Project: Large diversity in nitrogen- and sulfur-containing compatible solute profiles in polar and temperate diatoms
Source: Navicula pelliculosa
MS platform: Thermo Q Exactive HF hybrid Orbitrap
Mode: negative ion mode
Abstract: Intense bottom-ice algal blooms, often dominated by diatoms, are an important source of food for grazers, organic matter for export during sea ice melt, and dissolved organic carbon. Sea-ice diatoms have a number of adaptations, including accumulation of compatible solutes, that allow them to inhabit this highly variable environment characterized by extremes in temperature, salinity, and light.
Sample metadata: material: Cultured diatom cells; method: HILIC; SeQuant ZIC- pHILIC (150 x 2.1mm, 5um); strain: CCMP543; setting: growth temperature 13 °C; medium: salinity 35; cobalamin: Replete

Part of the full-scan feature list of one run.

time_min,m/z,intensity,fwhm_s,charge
10.29,419.141,6.9e5,15,-
10.29,246.047,4.9e5,21,-
10.29,210.059,2.8e5,51,-
10.29,328.125,1.6e5,15,-
10.29,234.995,1.4e5,7,-
10.31,113.023,3.7e5,20,-
10.31,153.016,2.6e5,22,-
10.31,153.004,2.5e5,20,-
10.31,61.998,2.1e5,16,-
10.31,87.008,1.9e5,26,-
10.31,290.991,1.5e5,26,-
10.31,87.044,1.2e5,16,-
10.31,146.024,1.0e5,5,-
10.32,191.056,4.3e5,19,-
10.32,149.045,2.4e5,20,-
10.32,73.028,2.2e5,27,-
10.32,138.066,1.9e5,7,-
10.32,124.051,1.6e5,5,-
10.34,288.993,1.7e5,17,-
10.34,95.975,1.4e5,34,-
10.34,115.039,1.3e5,56,-
10.34,420.144,1.2e5,12,-
10.34,78.918,1.0e5,5,-
10.34,125.899,8.1e4,8,-
10.35,60.967,6.0e5,6,-
10.35,427.127,3.2e5,15,-
10.35,72.992,1.4e5,28,-
10.37,60.957,3.2e5,24,-
10.38,143.034,3.1e5,16,-
10.38,83.013,2.1e5,20,-
10.38,187.061,1.2e5,35,-
10.38,164.034,1.2e5,11,-
10.40,210.070,2.3e5,22,-
10.40,147.029,1.6e5,21,-
10.40,345.104,1.3e5,8,-
10.43,61.115,4.7e5,10,-
10.45,115.075,1.5e5,64,-
10.45,60.974,1.5e5,7,-
10.51,275.075,1.4e5,10,-
10.52,61.017,4.6e5,4,-
